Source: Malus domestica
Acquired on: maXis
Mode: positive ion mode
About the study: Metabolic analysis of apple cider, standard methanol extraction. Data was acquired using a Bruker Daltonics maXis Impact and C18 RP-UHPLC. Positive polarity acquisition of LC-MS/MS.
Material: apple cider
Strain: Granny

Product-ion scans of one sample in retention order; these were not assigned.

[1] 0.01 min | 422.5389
58.963: I = 8
98.977: I = 8
131.002: I = 70
149.012: I = 100
167.023: I = 54
185.030: I = 13
287.944: I = 9
289.940: I = 8
393.971: I = 10

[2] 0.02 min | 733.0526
131.002: I = 27
149.011: I = 40
167.023: I = 30
223.054: I = 7
376.965: I = 5
377.013: I = 37
385.460: I = 7
386.019: I = 6
602.024: I = 14
621.880: I = 5
622.027: I = 100
623.030: I = 13
644.008: I = 37
645.014: I = 5

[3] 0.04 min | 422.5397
98.975: I = 15
112.991: I = 15
116.985: I = 10
119.000: I = 8
131.002: I = 72
134.994: I = 8
149.012: I = 100
167.022: I = 64
289.947: I = 13
290.930: I = 8
331.956: I = 15
393.969: I = 19
413.988: I = 7

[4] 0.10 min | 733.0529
115.038: I = 9
131.003: I = 17
132.002: I = 5
149.012: I = 35
167.021: I = 19
376.454: I = 6
377.017: I = 62
386.016: I = 17
397.031: I = 8
602.017: I = 13
622.030: I = 100
623.028: I = 15
644.009: I = 43
645.017: I = 7
697.991: I = 9

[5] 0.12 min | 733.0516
115.038: I = 5
131.001: I = 20
132.008: I = 4
149.013: I = 38
167.021: I = 25
328.996: I = 4
377.016: I = 43
386.021: I = 6
397.031: I = 5
602.027: I = 7
622.029: I = 100
623.031: I = 19
644.009: I = 22
645.025: I = 4

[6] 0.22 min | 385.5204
131.018: I = 20
143.019: I = 79
144.020: I = 16
152.024: I = 32
153.028: I = 22
155.018: I = 16
158.029: I = 17
161.029: I = 88
162.034: I = 29
173.029: I = 65
174.033: I = 29
175.027: I = 14
182.035: I = 16
203.043: I = 100
204.045: I = 29
205.040: I = 24
223.065: I = 19
233.050: I = 19
241.076: I = 17
265.076: I = 100
266.079: I = 22
267.075: I = 14

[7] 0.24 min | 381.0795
119.017: I = 2
140.024: I = 2
146.022: I = 2
155.028: I = 4
156.037: I = 3
161.029: I = 3
164.036: I = 1
173.028: I = 1
182.033: I = 1
189.007: I = 2
191.040: I = 5
192.046: I = 2
200.044: I = 14
201.014: I = 2
201.051: I = 8
202.057: I = 2
203.052: I = 100
204.056: I = 5
205.068: I = 5
208.975: I = 2
219.025: I = 2
381.080: I = 23

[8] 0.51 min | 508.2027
103.055: I = 2
120.081: I = 97
121.084: I = 10
131.050: I = 4
149.060: I = 6
166.086: I = 100
167.090: I = 12
205.068: I = 2

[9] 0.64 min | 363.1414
86.036: I = 14
111.053: I = 3
113.069: I = 6
141.064: I = 4
148.038: I = 3
176.069: I = 4
177.009: I = 3
185.042: I = 11
191.039: I = 4
203.053: I = 45
205.100: I = 3
209.045: I = 3
219.080: I = 3
232.110: I = 6
260.104: I = 22
261.106: I = 6
276.097: I = 5
278.052: I = 3
278.114: I = 46
279.116: I = 6
304.092: I = 100
305.095: I = 15

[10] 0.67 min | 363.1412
86.036: I = 10
111.062: I = 4
127.039: I = 7
148.037: I = 4
150.055: I = 8
183.097: I = 6
185.044: I = 15
189.009: I = 4
203.053: I = 43
219.012: I = 4
232.106: I = 5
260.105: I = 28
261.031: I = 5
278.113: I = 51
279.119: I = 6
304.092: I = 100
305.094: I = 13

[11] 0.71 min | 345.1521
156.037: I = 6
163.038: I = 5
169.050: I = 21
200.044: I = 6
259.079: I = 20
345.152: I = 100

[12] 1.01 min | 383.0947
185.040: I = 5
188.070: I = 5
203.052: I = 100
205.067: I = 14
383.095: I = 18

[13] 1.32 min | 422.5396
112.990: I = 20
131.001: I = 70
149.011: I = 100
167.020: I = 45

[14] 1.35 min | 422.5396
112.991: I = 25
131.001: I = 100
149.010: I = 94
167.026: I = 50

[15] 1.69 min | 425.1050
131.002: I = 76
149.012: I = 100
167.021: I = 69
257.036: I = 22
393.969: I = 23
413.977: I = 23
425.107: I = 51

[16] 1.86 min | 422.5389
131.001: I = 91
149.012: I = 100
167.019: I = 61
377.013: I = 22

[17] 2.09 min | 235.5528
89.038: I = 13
107.049: I = 7
110.973: I = 5
117.033: I = 28
124.989: I = 11
134.977: I = 7
135.044: I = 69
143.001: I = 15
145.028: I = 20
161.010: I = 16
162.993: I = 7
163.038: I = 100
164.040: I = 9
164.984: I = 9
170.998: I = 6
177.044: I = 5
185.012: I = 9
189.004: I = 8
203.020: I = 8
213.007: I = 11
231.018: I = 11

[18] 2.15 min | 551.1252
135.043: I = 3
145.027: I = 4
163.038: I = 100
164.042: I = 9
203.026: I = 3
231.018: I = 6
249.025: I = 5
267.040: I = 2
273.027: I = 9
307.077: I = 3
341.054: I = 2
345.052: I = 2
369.050: I = 3
375.040: I = 2
393.053: I = 3
405.069: I = 3
411.058: I = 10
412.056: I = 3
423.080: I = 3
429.072: I = 17
430.067: I = 3
447.085: I = 4

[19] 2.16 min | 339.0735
97.027: I = 7
124.991: I = 5
135.045: I = 27
143.001: I = 10
145.029: I = 15
161.010: I = 9
163.038: I = 100
164.044: I = 8
170.997: I = 6
187.029: I = 6
197.013: I = 8
203.022: I = 10
207.017: I = 7
215.024: I = 13
218.997: I = 6
219.017: I = 10
231.015: I = 10
237.028: I = 20
249.032: I = 6
255.016: I = 12
267.035: I = 7
273.028: I = 40

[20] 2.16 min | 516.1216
127.036: I = 2
135.044: I = 5
145.028: I = 5
163.039: I = 100
164.041: I = 9
187.027: I = 3
203.023: I = 2
213.006: I = 3
231.019: I = 6
237.025: I = 4
249.030: I = 5
255.029: I = 3
273.028: I = 10
274.036: I = 2
311.052: I = 2
317.058: I = 3
341.052: I = 4
393.064: I = 5
405.080: I = 3
411.062: I = 12
429.073: I = 19
430.081: I = 2

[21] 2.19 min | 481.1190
85.029: I = 13
97.028: I = 17
127.038: I = 9
145.029: I = 8
163.039: I = 100
164.044: I = 8
219.019: I = 15
231.017: I = 9
237.024: I = 24
249.028: I = 12
255.017: I = 14
267.040: I = 8
273.027: I = 35
323.045: I = 14
341.054: I = 28
367.036: I = 7
371.065: I = 12
375.058: I = 7
393.065: I = 16
399.065: I = 15
411.058: I = 30
429.068: I = 21

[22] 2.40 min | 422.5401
91.054: I = 20
131.001: I = 68
149.012: I = 100
167.022: I = 46

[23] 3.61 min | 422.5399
98.978: I = 21
112.988: I = 18
131.001: I = 69
149.012: I = 100
167.023: I = 52
202.109: I = 19
216.126: I = 17
273.039: I = 33
274.044: I = 16
288.063: I = 16
393.969: I = 20

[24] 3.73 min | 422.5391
131.001: I = 60
149.012: I = 100
167.023: I = 45
315.941: I = 20

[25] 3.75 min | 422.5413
131.000: I = 61
149.013: I = 100
167.024: I = 42
186.974: I = 18

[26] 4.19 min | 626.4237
353.952: I = 1
393.968: I = 1
394.973: I = 1
416.970: I = 1
455.981: I = 1
456.989: I = 1
476.994: I = 2
477.994: I = 2
478.992: I = 3
540.005: I = 3
541.009: I = 10
542.010: I = 3
559.018: I = 4
560.023: I = 1
622.027: I = 4
623.032: I = 100
624.034: I = 25
626.420: I = 1

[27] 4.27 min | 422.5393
131.001: I = 76
145.053: I = 12
145.101: I = 10
149.013: I = 100
167.020: I = 52
351.959: I = 10

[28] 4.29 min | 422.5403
98.971: I = 13
112.991: I = 16
131.002: I = 89
149.012: I = 100
167.023: I = 51
185.034: I = 15
202.108: I = 12
393.972: I = 13

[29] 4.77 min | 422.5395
81.071: I = 12
131.001: I = 98
149.012: I = 100
167.024: I = 93
289.946: I = 12
331.952: I = 15
393.972: I = 18

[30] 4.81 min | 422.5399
131.001: I = 100
149.012: I = 91
167.022: I = 60
202.110: I = 12
324.224: I = 14

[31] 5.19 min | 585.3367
123.116: I = 16
159.065: I = 12
202.103: I = 4
216.123: I = 100
217.126: I = 11
242.137: I = 5
298.203: I = 4
324.213: I = 7
371.215: I = 10
372.217: I = 6
558.018: I = 14
585.338: I = 19

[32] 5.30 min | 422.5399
131.002: I = 77
149.012: I = 100
167.022: I = 35
276.477: I = 15
297.489: I = 26
307.495: I = 27
376.512: I = 15

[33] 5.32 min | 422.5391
112.992: I = 11
131.001: I = 79
149.013: I = 100
151.008: I = 11
167.023: I = 44
312.966: I = 10

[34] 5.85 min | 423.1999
131.001: I = 69
134.994: I = 17
149.011: I = 83
167.021: I = 62
189.008: I = 18
365.110: I = 21
415.967: I = 17
423.200: I = 100

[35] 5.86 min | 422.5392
98.975: I = 38
131.001: I = 100
149.014: I = 97
167.020: I = 42
413.974: I = 18

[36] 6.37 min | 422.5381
98.975: I = 26
131.000: I = 91
149.012: I = 100
167.021: I = 45
331.956: I = 34

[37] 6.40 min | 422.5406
131.001: I = 100
149.012: I = 91
167.021: I = 34
203.052: I = 20

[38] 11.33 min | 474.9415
132.987: I = 7
135.003: I = 100
158.964: I = 20
184.979: I = 21
200.976: I = 12
203.054: I = 6
226.951: I = 15
270.979: I = 11
296.994: I = 9
365.104: I = 25
473.270: I = 7
473.342: I = 11

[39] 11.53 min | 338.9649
90.973: I = 6
132.989: I = 9
135.003: I = 100
158.963: I = 9
200.976: I = 12
203.054: I = 20
205.068: I = 5

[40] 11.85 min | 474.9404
90.977: I = 8
129.988: I = 5
132.988: I = 6
135.002: I = 100
158.965: I = 11
179.033: I = 6
184.977: I = 9
200.976: I = 6
203.054: I = 8
226.951: I = 5
252.834: I = 5
268.963: I = 7
270.981: I = 6
365.104: I = 17
473.345: I = 11

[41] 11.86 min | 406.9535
90.979: I = 5
132.987: I = 14
135.002: I = 100
136.005: I = 7
158.964: I = 10
184.981: I = 17
200.976: I = 9
405.255: I = 5

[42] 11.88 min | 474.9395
129.990: I = 5
132.986: I = 15
135.003: I = 100
136.006: I = 5
158.963: I = 10
184.980: I = 12
200.975: I = 11
203.055: I = 11
226.950: I = 12
268.961: I = 5
270.976: I = 15
365.097: I = 10
473.342: I = 12

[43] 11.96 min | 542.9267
90.977: I = 11
129.986: I = 5
132.986: I = 7
135.003: I = 100
158.966: I = 8
184.980: I = 15
200.974: I = 5
226.950: I = 8
268.964: I = 6
270.979: I = 25
296.989: I = 5
365.107: I = 6

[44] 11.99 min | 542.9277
90.976: I = 6
129.987: I = 7
132.988: I = 9
135.003: I = 100
158.962: I = 8
184.979: I = 9
200.977: I = 8
203.056: I = 6
268.963: I = 6
270.977: I = 19
296.994: I = 5
365.103: I = 12

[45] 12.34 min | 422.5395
112.991: I = 20
131.001: I = 88
149.013: I = 100
153.006: I = 13
167.020: I = 76
292.927: I = 12
377.015: I = 11
415.963: I = 11

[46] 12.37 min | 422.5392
98.975: I = 13
112.992: I = 15
116.984: I = 10
119.001: I = 8
131.002: I = 94
149.012: I = 100
164.984: I = 8
167.023: I = 49
247.905: I = 8
289.939: I = 8
393.971: I = 8
413.973: I = 10
415.975: I = 8
